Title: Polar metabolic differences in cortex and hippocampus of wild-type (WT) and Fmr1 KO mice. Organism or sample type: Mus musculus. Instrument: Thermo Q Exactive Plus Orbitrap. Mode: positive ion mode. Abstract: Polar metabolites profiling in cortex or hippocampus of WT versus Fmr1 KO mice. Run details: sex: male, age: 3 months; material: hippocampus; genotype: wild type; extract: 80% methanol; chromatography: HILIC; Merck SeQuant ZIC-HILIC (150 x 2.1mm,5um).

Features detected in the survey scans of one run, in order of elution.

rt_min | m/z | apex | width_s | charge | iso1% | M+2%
0.17 | 173.165 | 3.0e4 | 10 | - | - | -
0.22 | 203.121 | 4.3e4 | 18 | - | - | -
0.22 | 245.165 | 3.5e4 | 16 | - | - | -
0.22 | 267.195 | 2.1e4 | 13 | - | - | -
0.24 | 172.112 | 4.3e5 | 9 | - | - | -
0.24 | 168.069 | 4.2e5 | 9 | - | - | -
0.24 | 105.954 | 3.5e5 | 9 | - | - | -
0.24 | 278.038 | 3.3e5 | 9 | - | - | -
0.24 | 411.094 | 2.4e5 | 6 | - | - | -
0.24 | 423.130 | 1.9e5 | 6 | - | - | -
0.24 | 444.404 | 1.9e5 | 10 | 1 | 34 | -
0.24 | 131.064 | 1.8e5 | 9 | - | - | -
0.24 | 280.036 | 1.8e5 | 9 | - | - | -
0.24 | 226.912 | 1.7e5 | 10 | - | - | -
0.24 | 290.074 | 1.3e5 | 9 | - | - | -
0.24 | 200.143 | 1.2e5 | 13 | - | - | -
0.24 | 425.128 | 1.2e5 | 10 | - | - | -
0.24 | 133.076 | 8.9e4 | 12 | - | - | -
0.24 | 127.123 | 8.5e4 | 12 | - | - | -
0.24 | 198.055 | 6.6e4 | 20 | - | - | -
0.24 | 171.157 | 5.2e4 | 19 | - | - | -
0.24 | 196.080 | 3.3e4 | 15 | - | - | -
0.24 | 186.149 | 3.2e4 | 19 | - | - | -
0.24 | 256.169 | 3.2e4 | 7 | - | - | -
0.24 | 161.107 | 3.1e4 | 10 | - | - | -
0.24 | 170.154 | 2.8e4 | 9 | - | - | -
0.24 | 201.204 | 2.7e4 | 12 | - | - | -
0.24 | 223.169 | 2.5e4 | 6 | - | - | -
0.24 | 141.066 | 2.5e4 | 15 | - | - | -
0.24 | 208.169 | 2.2e4 | 12 | - | - | -
0.27 | 131.962 | 4.3e4 | 7 | - | - | -
0.27 | 87.100 | 4.1e4 | 16 | - | - | -
0.29 | 86.060 | 3.9e5 | 31 | - | - | -
0.29 | 152.082 | 3.1e4 | 26 | - | - | -
0.29 | 143.039 | 2.3e4 | 16 | - | - | -
0.32 | 158.083 | 1.2e5 | 16 | - | - | -
0.32 | 203.052 | 3.0e4 | 9 | - | - | -
0.32 | 165.091 | 2.7e4 | 13 | - | - | -
0.32 | 173.155 | 2.6e4 | 7 | - | - | -
0.34 | 90.018 | 2.4e4 | 9 | - | - | -
0.39 | 369.083 | 3.4e5 | 7 | - | - | -
0.39 | 236.027 | 2.4e5 | 6 | - | - | -
0.39 | 327.073 | 2.1e5 | 19 | - | - | -
0.39 | 381.120 | 1.7e5 | 19 | - | - | -
0.39 | 191.085 | 1.7e5 | 10 | - | - | -
0.39 | 206.025 | 1.6e5 | 7 | - | - | -
0.39 | 371.081 | 1.6e5 | 20 | - | - | -
0.39 | 413.091 | 1.5e5 | 13 | - | - | -
0.39 | 530.529 | 1.3e5 | 9 | - | - | -
0.39 | 129.048 | 1.1e5 | 26 | - | - | -
0.39 | 149.074 | 9.7e4 | 19 | - | - | -
0.39 | 174.091 | 8.4e4 | 22 | - | - | -
0.39 | 166.072 | 6.6e4 | 9 | - | - | -
0.39 | 151.061 | 5.0e4 | 16 | - | - | -
0.39 | 172.076 | 4.3e4 | 64 | - | - | -
0.39 | 201.138 | 4.0e4 | 20 | - | - | -
0.39 | 198.149 | 3.8e4 | 23 | - | - | -
0.39 | 176.143 | 3.3e4 | 35 | - | - | -
0.39 | 251.054 | 2.8e4 | 10 | - | - | -
0.42 | 262.143 | 3.1e4 | 15 | - | - | -
0.44 | 121.101 | 2.8e4 | 25 | - | - | -
0.44 | 161.132 | 2.8e4 | 37 | - | - | -
0.46 | 536.165 | 3.6e4 | 26 | - | - | -
0.46 | 139.112 | 2.2e4 | 19 | - | - | -
0.49 | 423.130 | 2.5e5 | 6 | - | - | -
0.49 | 437.164 | 1.6e5 | 9 | - | - | -
0.49 | 171.157 | 4.2e4 | 9 | - | - | -
0.49 | 181.122 | 3.6e4 | 57 | - | - | -
0.49 | 138.066 | 2.2e4 | 6 | - | - | -
0.51 | 240.170 | 2.9e4 | 20 | - | - | -
0.51 | 242.158 | 2.3e4 | 13 | - | - | -
0.54 | 203.052 | 2.7e4 | 9 | - | - | -
0.56 | 302.128 | 4.8e4 | 9 | - | - | -
0.56 | 228.911 | 4.4e4 | 13 | - | - | -
0.56 | 237.196 | 4.1e4 | 37 | - | - | -
0.56 | 82.014 | 3.3e4 | 53 | - | - | -
0.59 | 411.094 | 1.8e5 | 18 | - | - | -
0.59 | 134.118 | 2.8e4 | 50 | - | - | -
0.59 | 121.029 | 2.6e4 | 35 | - | - | -
0.59 | 146.165 | 2.0e4 | 13 | - | - | -
0.61 | 118.091 | 5.5e4 | 75 | - | - | -
0.61 | 222.112 | 4.3e4 | 53 | - | - | -
0.61 | 214.216 | 4.0e4 | 34 | - | - | -
0.61 | 226.216 | 3.1e4 | 32 | - | - | -
0.61 | 184.133 | 2.9e4 | 23 | - | - | -
0.63 | 183.185 | 3.6e5 | 16 | 1 | 12 | -
0.63 | 435.167 | 3.6e5 | 15 | - | - | -
0.63 | 278.038 | 3.5e5 | 22 | - | - | -
0.63 | 156.042 | 3.3e5 | 16 | - | - | -
0.63 | 409.271 | 2.0e5 | 26 | - | - | -
0.63 | 290.074 | 1.6e5 | 25 | - | - | -
0.63 | 206.025 | 1.6e5 | 6 | - | - | -
0.63 | 280.036 | 1.4e5 | 15 | - | - | -
0.63 | 198.128 | 1.4e5 | 34 | - | - | -
0.63 | 99.092 | 1.4e5 | 26 | - | - | -
0.63 | 393.297 | 1.3e5 | 26 | - | - | -
0.63 | 280.096 | 1.1e5 | 23 | - | - | -
0.63 | 153.139 | 1.1e5 | 34 | - | - | -
0.63 | 141.138 | 1.1e5 | 22 | - | - | -
0.63 | 101.108 | 9.8e4 | 20 | - | - | -
0.63 | 190.050 | 8.9e4 | 9 | - | - | -
0.63 | 183.095 | 8.8e4 | 39 | - | - | -
0.63 | 176.020 | 8.2e4 | 15 | - | - | -
0.63 | 245.165 | 8.0e4 | 15 | - | - | -
0.63 | 292.072 | 7.7e4 | 15 | - | - | -
0.63 | 156.081 | 7.4e4 | 4 | - | - | -
0.63 | 463.198 | 7.3e4 | 34 | - | - | -
0.63 | 108.081 | 6.7e4 | 39 | - | - | -
0.63 | 129.139 | 6.3e4 | 19 | - | - | -
0.63 | 118.082 | 6.0e4 | 58 | - | - | -
0.63 | 445.407 | 5.5e4 | 15 | - | - | -
0.63 | 118.083 | 5.1e4 | 16 | - | - | -
0.63 | 266.284 | 4.7e4 | 37 | - | - | -
0.63 | 465.195 | 4.3e4 | 12 | - | - | -
0.63 | 144.066 | 3.5e4 | 32 | - | - | -
0.63 | 179.118 | 3.4e4 | 20 | - | - | -
0.63 | 154.065 | 3.4e4 | 16 | - | - | -
0.63 | 160.076 | 3.3e4 | 18 | - | - | -
0.63 | 167.118 | 3.3e4 | 29 | - | - | -
0.63 | 291.253 | 2.8e4 | 34 | - | - | -
0.63 | 254.247 | 2.7e4 | 13 | - | - | -
0.63 | 285.200 | 2.7e4 | 51 | - | - | -
0.66 | 236.027 | 1.9e5 | 10 | - | - | -
0.66 | 232.040 | 1.4e5 | 19 | - | - | -
0.66 | 382.041 | 9.6e4 | 23 | - | - | -
0.66 | 146.009 | 5.0e4 | 44 | - | - | -
0.66 | 163.086 | 3.8e4 | 7 | - | - | -
0.66 | 103.087 | 3.4e4 | 16 | - | - | -
0.66 | 238.167 | 3.0e4 | 53 | - | - | -
0.66 | 160.103 | 2.9e4 | 12 | - | - | -
0.66 | 191.111 | 2.2e4 | 20 | - | - | -
0.66 | 131.082 | 2.0e4 | 12 | - | - | -
0.68 | 74.072 | 1.1e5 | 9 | - | - | -
0.68 | 171.143 | 4.3e4 | 34 | - | - | -
0.68 | 274.274 | 3.9e4 | 60 | - | - | -
0.71 | 283.175 | 2.7e4 | 18 | - | - | -
0.73 | 425.128 | 9.8e4 | 18 | - | - | -
0.73 | 410.274 | 5.3e4 | 44 | - | - | -
0.73 | 409.151 | 3.7e4 | 13 | - | - | -
0.73 | 264.195 | 3.1e4 | 15 | - | - | -
0.73 | 173.155 | 2.6e4 | 10 | - | - | -
0.76 | 171.157 | 4.5e4 | 20 | - | - | -
0.76 | 137.065 | 2.9e4 | 10 | - | - | -
0.76 | 167.107 | 2.4e4 | 15 | - | - | -
0.78 | 243.185 | 2.9e5 | 16 | - | - | -
0.78 | 73.077 | 2.2e5 | 13 | - | - | -
0.78 | 112.087 | 2.0e5 | 26 | - | - | -
0.78 | 198.079 | 1.8e5 | 15 | - | - | -
0.78 | 213.138 | 1.4e5 | 9 | - | - | -
0.78 | 530.529 | 1.2e5 | 15 | - | - | -
0.78 | 150.077 | 1.1e5 | 28 | - | - | -
0.78 | 229.170 | 9.0e4 | 61 | - | - | -
0.78 | 204.051 | 7.9e4 | 48 | - | - | -
0.78 | 209.107 | 6.0e4 | 20 | - | - | -
0.78 | 143.064 | 5.9e4 | 48 | - | - | -
0.78 | 250.093 | 5.5e4 | 15 | - | - | -
0.78 | 221.034 | 5.4e4 | 18 | - | - | -
0.78 | 203.121 | 5.2e4 | 28 | - | - | -
0.78 | 148.087 | 5.1e4 | 22 | - | - | -
0.78 | 130.065 | 4.6e4 | 31 | - | - | -
0.78 | 170.154 | 4.4e4 | 29 | - | - | -
0.78 | 167.081 | 4.2e4 | 31 | - | - | -
0.78 | 256.169 | 4.2e4 | 15 | - | - | -
0.78 | 166.072 | 4.2e4 | 20 | - | - | -
0.78 | 235.080 | 4.1e4 | 61 | - | - | -
0.78 | 138.128 | 4.0e4 | 32 | - | - | -
0.78 | 101.071 | 4.0e4 | 63 | - | - | -
0.78 | 314.284 | 3.9e4 | 54 | - | - | -
0.78 | 134.060 | 3.8e4 | 51 | - | - | -
0.78 | 252.048 | 3.8e4 | 16 | - | - | -
0.78 | 140.070 | 3.6e4 | 15 | - | - | -
0.78 | 201.138 | 3.5e4 | 29 | - | - | -
0.78 | 225.138 | 3.5e4 | 10 | - | - | -
0.78 | 137.082 | 3.4e4 | 25 | - | - | -
0.78 | 138.103 | 3.3e4 | 72 | - | - | -
0.78 | 106.065 | 3.1e4 | 12 | - | - | -
0.78 | 153.066 | 3.1e4 | 10 | - | - | -
0.78 | 149.082 | 3.0e4 | 7 | - | - | -
0.78 | 145.097 | 2.9e4 | 10 | - | - | -
0.78 | 132.077 | 2.9e4 | 32 | - | - | -
0.78 | 164.070 | 2.8e4 | 26 | - | - | -
0.78 | 149.071 | 2.7e4 | 12 | - | - | -
0.78 | 164.136 | 2.5e4 | 29 | - | - | -
0.80 | 138.066 | 3.0e4 | 16 | - | - | -
0.80 | 106.087 | 2.8e4 | 31 | - | - | -
0.80 | 225.123 | 2.5e4 | 19 | - | - | -
0.85 | 86.060 | 4.2e5 | 22 | - | - | -
0.85 | 98.072 | 1.8e5 | 25 | - | - | -
0.85 | 140.082 | 7.0e4 | 54 | - | - | -
0.85 | 144.976 | 4.3e4 | 25 | - | - | -
0.85 | 115.070 | 3.9e4 | 41 | - | - | -
0.85 | 208.133 | 3.7e4 | 45 | - | - | -
0.85 | 195.113 | 3.5e4 | 22 | - | - | -
0.85 | 152.082 | 3.5e4 | 41 | - | - | -
0.85 | 203.107 | 3.0e4 | 13 | - | - | -
0.85 | 536.164 | 2.8e4 | 34 | - | - | -
0.88 | 186.149 | 3.5e4 | 10 | - | - | -
0.88 | 103.087 | 2.9e4 | 18 | - | - | -
0.90 | 93.041 | 3.5e4 | 58 | - | - | -
0.90 | 209.154 | 2.7e4 | 32 | - | - | -
0.90 | 233.190 | 1.9e4 | 15 | - | - | -
0.93 | 105.954 | 5.0e5 | 6 | - | - | -
0.93 | 224.914 | 3.8e5 | 13 | - | - | -
0.93 | 226.912 | 3.0e5 | 16 | - | - | -
0.93 | 382.041 | 2.3e5 | 6 | - | - | -
0.93 | 274.097 | 1.8e5 | 10 | - | - | -
0.93 | 121.966 | 1.6e5 | 13 | - | - | -
0.93 | 131.962 | 9.3e4 | 23 | - | - | -
0.93 | 123.964 | 8.4e4 | 18 | - | - | -
0.93 | 182.190 | 8.4e4 | 38 | - | - | -
0.93 | 228.911 | 7.9e4 | 29 | - | - | -
0.93 | 145.979 | 5.7e4 | 29 | - | - | -
0.93 | 116.053 | 3.6e4 | 29 | - | - | -
0.93 | 144.065 | 3.4e4 | 16 | - | - | -
0.93 | 260.193 | 3.3e4 | 38 | - | - | -
0.93 | 173.155 | 3.1e4 | 10 | - | - | -
0.93 | 140.143 | 2.8e4 | 29 | - | - | -
0.93 | 97.040 | 2.6e4 | 35 | - | - | -
0.93 | 93.070 | 2.6e4 | 25 | - | - | -
0.93 | 121.101 | 2.6e4 | 26 | - | - | -
0.95 | 352.182 | 9.0e4 | 12 | - | - | -
0.95 | 115.123 | 6.1e4 | 50 | - | - | -
0.95 | 98.097 | 5.2e4 | 9 | - | - | -
0.95 | 161.107 | 3.5e4 | 9 | - | - | -
0.95 | 201.123 | 3.2e4 | 42 | - | - | -
0.95 | 160.076 | 2.8e4 | 19 | - | - | -
0.98 | 139.123 | 2.2e5 | 32 | - | - | -
0.98 | 530.529 | 5.5e4 | 12 | - | - | -
0.98 | 279.231 | 3.6e4 | 44 | - | - | -
0.98 | 196.080 | 3.5e4 | 39 | - | - | -
0.98 | 251.054 | 3.0e4 | 25 | - | - | -
0.98 | 169.097 | 2.9e4 | 54 | - | - | -
0.98 | 177.055 | 2.7e4 | 22 | - | - | -
0.98 | 263.081 | 2.4e4 | 18 | - | - | -
0.98 | 146.165 | 2.3e4 | 20 | - | - | -
1.02 | 168.102 | 3.2e4 | 23 | - | - | -
1.02 | 124.112 | 3.1e4 | 34 | - | - | -
1.02 | 106.087 | 2.3e4 | 13 | - | - | -
1.05 | 465.196 | 3.8e4 | 13 | - | - | -
1.05 | 102.055 | 3.0e4 | 12 | - | - | -
1.05 | 195.138 | 2.2e4 | 9 | - | - | -
1.07 | 332.185 | 2.4e4 | 18 | - | - | -
1.07 | 203.107 | 2.0e4 | 10 | - | - | -
1.10 | 223.169 | 2.2e4 | 12 | - | - | -
1.12 | 74.099 | 4.5e4 | 15 | - | - | -
1.12 | 130.155 | 4.3e4 | 22 | - | - | -
1.12 | 173.081 | 3.2e4 | 34 | - | - | -
1.12 | 155.118 | 3.1e4 | 48 | - | - | -
1.12 | 214.216 | 2.6e4 | 16 | - | - | -
1.12 | 201.112 | 2.2e4 | 15 | - | - | -
1.15 | 140.070 | 3.0e4 | 32 | - | - | -
1.15 | 105.045 | 1.8e4 | 12 | - | - | -
1.17 | 119.049 | 2.6e4 | 9 | - | - | -
1.17 | 90.018 | 2.5e4 | 31 | - | - | -
1.17 | 138.017 | 2.4e4 | 16 | - | - | -
1.19 | 136.062 | 3.3e5 | 28 | - | - | -
1.19 | 369.083 | 1.5e5 | 9 | - | - | -
1.19 | 327.073 | 1.2e5 | 10 | - | - | -
1.19 | 238.026 | 5.0e4 | 10 | - | - | -
1.19 | 254.248 | 3.8e4 | 9 | - | - | -
1.19 | 148.097 | 3.4e4 | 37 | - | - | -
1.19 | 176.143 | 3.2e4 | 15 | - | - | -
1.19 | 134.060 | 3.1e4 | 12 | - | - | -
1.19 | 170.154 | 3.1e4 | 19 | - | - | -
1.19 | 110.097 | 3.1e4 | 22 | - | - | -
1.19 | 161.132 | 2.9e4 | 18 | - | - | -
1.19 | 212.033 | 2.8e4 | 18 | - | - | -
1.19 | 271.226 | 2.8e4 | 16 | - | - | -
1.19 | 198.149 | 2.6e4 | 9 | - | - | -
1.19 | 242.158 | 2.6e4 | 16 | - | - | -
1.19 | 97.040 | 2.4e4 | 12 | - | - | -
1.19 | 234.148 | 2.4e4 | 9 | - | - | -
1.19 | 121.065 | 2.2e4 | 25 | - | - | -
1.19 | 161.111 | 2.2e4 | 12 | - | - | -
1.22 | 423.130 | 1.3e5 | 7 | - | - | -
1.22 | 425.128 | 6.6e4 | 15 | - | - | -
1.22 | 130.164 | 5.6e4 | 16 | - | - | -
1.22 | 371.081 | 4.6e4 | 10 | - | - | -
1.22 | 131.165 | 3.5e4 | 13 | - | - | -
1.22 | 129.066 | 3.0e4 | 7 | - | - | -
1.22 | 184.133 | 3.0e4 | 23 | - | - | -
1.22 | 277.179 | 2.8e4 | 23 | - | - | -
1.22 | 165.091 | 2.1e4 | 12 | - | - | -
1.24 | 130.154 | 4.9e4 | 35 | - | - | -
1.24 | 445.407 | 4.0e4 | 31 | - | - | -
1.24 | 112.095 | 3.8e4 | 50 | - | - | -
1.24 | 201.204 | 3.6e4 | 13 | - | - | -
1.24 | 550.628 | 3.4e4 | 38 | - | - | -
1.24 | 266.284 | 3.3e4 | 7 | - | - | -
1.24 | 203.183 | 2.5e4 | 16 | - | - | -
1.24 | 125.096 | 2.5e4 | 19 | - | - | -
1.24 | 100.051 | 2.2e4 | 10 | - | - | -
1.27 | 130.164 | 3.9e4 | 25 | - | - | -
1.27 | 213.185 | 3.1e4 | 22 | - | - | -
1.27 | 121.028 | 2.7e4 | 9 | - | - | -
1.29 | 131.156 | 4.1e4 | 23 | - | - | -
1.32 | 436.170 | 6.5e4 | 20 | - | - | -
1.36 | 858.523 | 1.0e5 | 12 | - | - | -
1.36 | 212.084 | 8.0e4 | 26 | - | - | -
1.39 | 808.559 | 5.0e5 | 9 | 1 | 45 | 14
1.39 | 710.592 | 4.9e5 | 26 | 1 | 46 | 14
1.39 | 551.503 | 4.1e5 | 10 | 1 | 40 | -
1.39 | 766.561 | 3.0e5 | 9 | 1 | 49 | -
1.39 | 614.441 | 2.7e5 | 9 | - | - | -
1.39 | 824.553 | 1.7e5 | 9 | 1 | 55 | -
1.39 | 780.527 | 1.2e5 | 9 | - | - | -
1.39 | 520.355 | 1.2e5 | 7 | - | - | -
1.39 | 528.312 | 1.1e5 | 9 | - | - | -
1.39 | 598.487 | 9.4e4 | 7 | - | - | -
1.39 | 682.561 | 9.1e4 | 9 | - | - | -
1.41 | 902.575 | 5.6e5 | 10 | 1 | 52 | -
1.41 | 859.532 | 5.5e5 | 10 | 1 | 50 | 16
1.41 | 92.949 | 5.3e5 | 12 | - | - | -
1.41 | 885.548 | 4.8e5 | 10 | 1 | 43 | -
1.41 | 651.534 | 4.3e5 | 12 | 1 | 43 | 22
1.41 | 834.527 | 4.3e5 | 12 | 1 | 58 | -
1.41 | 736.542 | 3.8e5 | 7 | 1 | 54 | -
1.41 | 475.297 | 3.4e5 | 10 | 1 | 33 | -
1.41 | 884.542 | 3.2e5 | 9 | - | - | -
1.41 | 792.604 | 3.0e5 | 7 | 1 | 79 | -
1.41 | 492.323 | 2.7e5 | 9 | 1 | 38 | -
1.41 | 558.378 | 2.6e5 | 12 | 1 | 46 | -
1.41 | 93.060 | 2.5e5 | 10 | - | - | -
1.41 | 808.511 | 2.3e5 | 12 | 1 | 63 | -
1.41 | 810.527 | 2.2e5 | 12 | 1 | 55 | -
1.41 | 880.511 | 1.7e5 | 9 | 1 | 72 | 54
1.41 | 816.573 | 1.5e5 | 10 | 1 | 53 | -
1.41 | 792.668 | 1.4e5 | 13 | 1 | 62 | -
1.41 | 92.947 | 1.2e5 | 10 | - | - | -
1.41 | 772.629 | 1.1e5 | 12 | - | - | -
1.41 | 100.510 | 1.1e5 | 10 | - | - | -
1.41 | 754.619 | 1.1e5 | 12 | - | - | -
1.41 | 702.213 | 9.9e4 | 7 | - | - | -
1.41 | 575.503 | 9.6e4 | 7 | - | - | -
1.41 | 549.487 | 9.1e4 | 6 | - | - | -
1.41 | 467.279 | 8.9e4 | 13 | - | - | -
1.41 | 786.526 | 7.7e4 | 9 | - | - | -
1.41 | 724.572 | 5.0e4 | 6 | - | - | -
1.44 | 73.717 | 4.8e5 | 9 | - | - | -
1.44 | 782.648 | 3.1e5 | 17 | 1 | 42 | -
1.44 | 353.196 | 3.0e5 | 19 | - | - | -
1.44 | 189.112 | 2.7e5 | 10 | - | - | -
1.44 | 149.096 | 2.5e5 | 13 | - | - | -
1.44 | 339.289 | 2.3e5 | 26 | - | - | -
1.44 | 605.550 | 2.3e5 | 13 | 1 | 42 | -
1.44 | 603.534 | 2.1e5 | 10 | 1 | 42 | -
1.44 | 73.828 | 2.0e5 | 10 | - | - | -
1.44 | 564.535 | 1.9e5 | 20 | 1 | 42 | -
1.44 | 371.101 | 1.8e5 | 13 | - | - | -
1.44 | 572.358 | 1.8e5 | 10 | - | - | -
1.44 | 623.503 | 1.8e5 | 12 | 1 | 53 | -
1.44 | 313.273 | 1.7e5 | 32 | - | - | -
1.44 | 516.426 | 1.7e5 | 9 | 1 | 39 | -
1.44 | 890.637 | 1.6e5 | 9 | 1 | 53 | -
1.44 | 784.512 | 1.5e5 | 10 | 1 | 60 | -
1.44 | 702.437 | 1.3e5 | 12 | - | - | -
1.44 | 700.572 | 1.3e5 | 12 | - | - | -
1.44 | 818.590 | 1.3e5 | 20 | 1 | 48 | -
1.44 | 223.063 | 1.3e5 | 10 | - | - | -
1.44 | 73.716 | 1.2e5 | 12 | - | - | -
1.44 | 774.541 | 1.1e5 | 17 | 1 | 69 | -
1.44 | 385.273 | 1.1e5 | 13 | - | - | -
1.44 | 760.513 | 1.1e5 | 14 | - | - | -
1.44 | 427.251 | 1.1e5 | 10 | - | - | -
1.44 | 606.290 | 1.1e5 | 9 | - | - | -
1.44 | 75.608 | 1.0e5 | 10 | - | - | -
1.44 | 87.839 | 1.0e5 | 13 | - | - | -
1.44 | 892.655 | 1.0e5 | 14 | - | - | -
1.44 | 501.285 | 9.9e4 | 9 | - | - | -
1.44 | 724.450 | 8.6e4 | 6 | - | - | -
1.44 | 610.184 | 8.5e4 | 10 | - | - | -
1.44 | 372.293 | 8.3e4 | 20 | - | - | -
1.44 | 864.620 | 8.1e4 | 7 | - | - | -
1.44 | 87.615 | 7.9e4 | 9 | - | - | -
1.44 | 499.333 | 7.8e4 | 6 | - | - | -
1.44 | 84.725 | 7.5e4 | 7 | - | - | -
1.44 | 802.672 | 7.3e4 | 17 | - | - | -
1.44 | 98.618 | 6.8e4 | 7 | - | - | -
1.44 | 473.318 | 6.7e4 | 6 | - | - | -
1.44 | 437.303 | 6.5e4 | 17 | - | - | -
1.44 | 90.282 | 6.4e4 | 9 | - | - | -
1.46 | 748.526 | 3.9e5 | 12 | 1 | 63 | -
1.46 | 368.388 | 3.8e5 | 13 | 1 | 27 | -
1.46 | 810.680 | 3.4e5 | 17 | 1 | 56 | -
1.46 | 776.558 | 3.2e5 | 16 | 1 | 54 | 26
1.46 | 386.341 | 2.8e5 | 10 | 1 | 28 | -
1.46 | 424.451 | 2.6e5 | 10 | 1 | 29 | -
1.46 | 800.660 | 2.4e5 | 24 | - | - | -
1.46 | 171.102 | 2.1e5 | 10 | - | - | -
1.46 | 84.509 | 2.1e5 | 6 | - | - | -
1.46 | 341.305 | 2.0e5 | 37 | - | - | -
1.46 | 81.618 | 2.0e5 | 6 | - | - | -
1.46 | 442.404 | 1.8e5 | 13 | - | - | -
1.46 | 636.398 | 1.6e5 | 14 | - | - | -
1.46 | 354.373 | 1.5e5 | 7 | - | - | -
1.46 | 607.391 | 1.2e5 | 10 | - | - | -
1.46 | 351.180 | 1.2e5 | 12 | - | - | -
1.46 | 784.664 | 1.1e5 | 16 | 1 | 44 | -
1.46 | 832.584 | 1.1e5 | 13 | - | - | -
1.46 | 489.313 | 1.1e5 | 9 | - | - | -
